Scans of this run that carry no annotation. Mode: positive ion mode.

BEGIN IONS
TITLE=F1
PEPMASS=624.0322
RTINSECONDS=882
327.229 1
331.952 2
351.958 1
393.970 3
413.975 2
415.971 2
455.986 3
475.992 3
477.987 4
540.004 12
541.006 2
558.013 4
622.029 100
624.031 3
END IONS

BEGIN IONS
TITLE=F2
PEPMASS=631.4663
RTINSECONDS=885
202.110 10
229.157 11
269.213 10
305.242 13
313.132 13
321.240 10
324.206 10
327.228 100
328.231 33
329.234 27
335.256 14
351.245 20
352.086 12
353.210 10
END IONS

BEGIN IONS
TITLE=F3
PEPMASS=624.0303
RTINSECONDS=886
289.942 1
331.951 2
351.957 1
393.969 3
413.975 2
415.969 2
455.984 2
475.991 2
477.987 5
540.004 11
541.005 1
558.014 3
622.028 100
624.031 2
END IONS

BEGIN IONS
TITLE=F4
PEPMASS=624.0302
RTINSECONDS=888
289.941 1
331.952 1
351.958 1
393.969 3
413.975 2
415.970 2
455.984 3
475.991 3
477.988 4
540.004 11
541.007 2
558.014 3
622.028 100
624.032 2
END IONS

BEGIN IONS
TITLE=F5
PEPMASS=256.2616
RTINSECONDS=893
97.065 7
102.090 11
106.070 7
107.084 7
109.127 7
119.083 7
144.139 6
145.105 7
158.155 6
171.098 8
181.081 6
199.081 7
252.811 8
256.262 100
END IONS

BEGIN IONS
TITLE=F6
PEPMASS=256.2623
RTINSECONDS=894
91.057 9
92.056 9
95.085 18
102.092 8
109.099 14
131.085 9
145.101 7
148.975 8
169.099 7
173.131 7
181.161 8
184.100 8
186.182 7
256.262 100
END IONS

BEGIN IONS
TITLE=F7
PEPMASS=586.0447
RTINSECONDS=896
208.002 10
211.147 11
267.988 14
302.145 10
302.185 10
351.258 10
391.972 13
394.956 15
475.990 18
493.985 10
495.999 17
558.014 100
559.013 13
586.042 39
END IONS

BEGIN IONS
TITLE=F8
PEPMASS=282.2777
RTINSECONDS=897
109.100 64
134.094 60
135.118 59
149.026 62
157.101 66
161.094 53
163.109 96
175.112 69
177.126 88
183.117 58
199.111 69
201.128 100
239.102 54
242.160 64
END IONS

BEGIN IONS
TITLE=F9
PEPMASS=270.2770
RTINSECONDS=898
115.053 50
119.086 51
143.084 62
145.099 66
163.112 45
173.131 47
188.119 66
189.165 59
199.110 55
201.163 100
211.141 52
215.143 48
258.196 90
270.278 67
END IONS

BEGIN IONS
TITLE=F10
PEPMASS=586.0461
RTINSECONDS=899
191.129 11
245.946 11
270.006 12
329.110 10
329.236 10
332.936 10
350.938 13
371.970 10
413.977 14
475.994 12
477.002 14
558.015 100
559.017 38
586.042 28
END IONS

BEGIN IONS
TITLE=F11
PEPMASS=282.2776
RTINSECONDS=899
134.097 100
135.115 26
140.141 19
149.022 42
175.116 22
183.114 25
187.149 19
190.098 19
196.108 26
197.103 21
210.131 23
211.132 52
215.147 25
227.143 23
END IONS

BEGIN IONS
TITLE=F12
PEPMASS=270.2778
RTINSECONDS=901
131.083 25
133.100 25
135.080 34
143.083 38
151.108 31
159.115 27
161.096 27
169.099 25
183.114 22
185.134 24
189.127 39
201.162 62
228.145 28
258.195 100
END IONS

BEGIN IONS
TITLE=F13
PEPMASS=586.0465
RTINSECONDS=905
125.989 16
186.978 13
190.907 17
228.911 14
277.173 13
290.003 14
301.141 26
329.962 20
349.298 16
413.971 16
475.989 16
558.015 100
559.019 18
586.047 41
END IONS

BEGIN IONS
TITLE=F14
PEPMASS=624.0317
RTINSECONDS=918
290.926 1
331.954 3
351.958 2
393.969 4
413.975 3
415.972 3
455.989 3
475.993 3
477.987 6
540.005 13
541.007 2
558.016 5
622.029 100
624.032 3
END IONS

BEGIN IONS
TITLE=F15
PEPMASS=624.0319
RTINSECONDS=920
289.942 2
331.954 2
351.960 2
393.970 4
413.977 2
415.971 3
455.984 3
475.992 4
477.988 5
540.006 14
541.009 1
558.015 4
622.029 100
624.032 3
END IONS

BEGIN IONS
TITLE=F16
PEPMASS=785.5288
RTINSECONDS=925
110.070 10
135.120 10
158.970 14
195.003 100
213.043 11
316.232 11
342.772 10
358.730 10
376.743 10
429.709 12
590.624 13
591.529 16
592.534 10
785.529 23
END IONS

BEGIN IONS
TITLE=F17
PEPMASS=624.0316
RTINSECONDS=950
289.942 1
331.953 2
351.960 2
393.970 4
413.974 2
415.970 3
455.987 3
475.992 4
477.988 6
540.005 15
541.009 2
558.016 5
622.029 100
624.032 2
END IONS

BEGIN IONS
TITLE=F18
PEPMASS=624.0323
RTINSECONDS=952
289.943 1
331.954 2
351.960 2
393.969 3
413.975 2
415.972 2
455.986 3
475.992 3
477.988 6
540.006 12
541.006 1
558.014 5
622.029 100
624.033 2
END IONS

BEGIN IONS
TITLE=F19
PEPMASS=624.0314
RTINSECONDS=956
289.942 1
331.953 2
351.958 1
393.970 3
413.974 2
415.973 2
455.986 3
475.992 2
477.988 6
540.006 13
541.005 2
558.014 4
622.029 100
624.034 2
END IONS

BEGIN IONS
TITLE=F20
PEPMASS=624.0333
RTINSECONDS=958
289.942 2
331.953 2
351.960 1
393.969 3
413.975 2
415.971 2
455.985 3
475.992 4
477.988 6
540.005 13
541.008 2
558.014 4
622.029 100
624.030 3
END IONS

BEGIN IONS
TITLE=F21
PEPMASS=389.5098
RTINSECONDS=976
113.062 52
118.990 53
139.089 64
149.024 56
158.994 74
211.896 54
243.934 77
267.978 58
288.981 100
308.990 99
309.080 62
317.989 54
318.356 55
373.967 62
END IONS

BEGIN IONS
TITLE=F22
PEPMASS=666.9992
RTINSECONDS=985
200.142 8
233.168 9
255.136 8
281.155 8
406.848 9
454.393 9
517.003 8
540.005 12
546.770 9
559.815 9
622.026 100
623.031 15
623.363 9
663.262 10
END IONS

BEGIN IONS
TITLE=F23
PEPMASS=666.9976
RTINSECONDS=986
115.083 8
183.149 8
343.225 9
354.189 8
394.222 8
446.684 8
477.989 12
540.002 10
543.670 8
558.004 11
602.025 14
603.017 9
622.027 100
623.024 23
END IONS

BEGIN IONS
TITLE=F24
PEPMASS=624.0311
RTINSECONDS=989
269.936 1
331.953 2
351.959 1
393.969 3
413.976 2
415.972 2
455.986 3
475.992 3
477.989 5
540.005 12
541.006 2
558.015 4
622.029 100
624.031 2
END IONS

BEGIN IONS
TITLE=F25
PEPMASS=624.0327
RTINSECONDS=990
269.935 1
331.952 2
351.958 1
393.970 3
413.975 2
415.972 2
455.987 2
475.993 2
477.988 5
540.005 10
541.008 1
558.014 4
622.029 100
624.031 2
END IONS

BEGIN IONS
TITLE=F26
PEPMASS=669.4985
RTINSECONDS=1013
176.996 7
248.904 8
268.997 7
331.947 10
351.964 7
457.980 11
491.659 7
519.989 12
540.007 13
602.022 15
602.186 7
622.027 100
622.122 7
623.025 31
END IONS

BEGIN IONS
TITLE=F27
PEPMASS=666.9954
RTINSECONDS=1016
251.076 7
310.871 7
475.990 8
477.990 9
488.776 7
508.828 7
532.108 8
540.005 12
546.115 6
602.019 12
614.294 7
622.024 100
623.026 25
638.350 7
END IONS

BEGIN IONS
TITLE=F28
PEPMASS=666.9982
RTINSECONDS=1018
182.985 4
212.136 5
329.193 4
362.024 5
425.421 4
477.977 7
540.013 12
558.029 4
581.207 5
592.054 5
602.025 5
622.026 100
623.026 16
624.055 8
END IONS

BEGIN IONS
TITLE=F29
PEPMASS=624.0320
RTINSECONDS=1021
289.941 1
331.952 2
351.957 1
393.969 3
413.974 2
415.971 2
455.986 2
475.991 4
477.989 5
540.005 10
541.005 2
558.015 4
622.029 100
624.031 2
END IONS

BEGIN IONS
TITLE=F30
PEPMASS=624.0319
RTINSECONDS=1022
289.942 1
331.953 2
351.958 1
393.969 4
413.975 2
415.970 2
455.986 3
475.992 3
477.988 5
540.004 12
541.006 2
558.015 5
622.029 100
624.030 2
END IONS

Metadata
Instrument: maXis
Run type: blank
Project: Cave Bacteria Metabolic Profiling
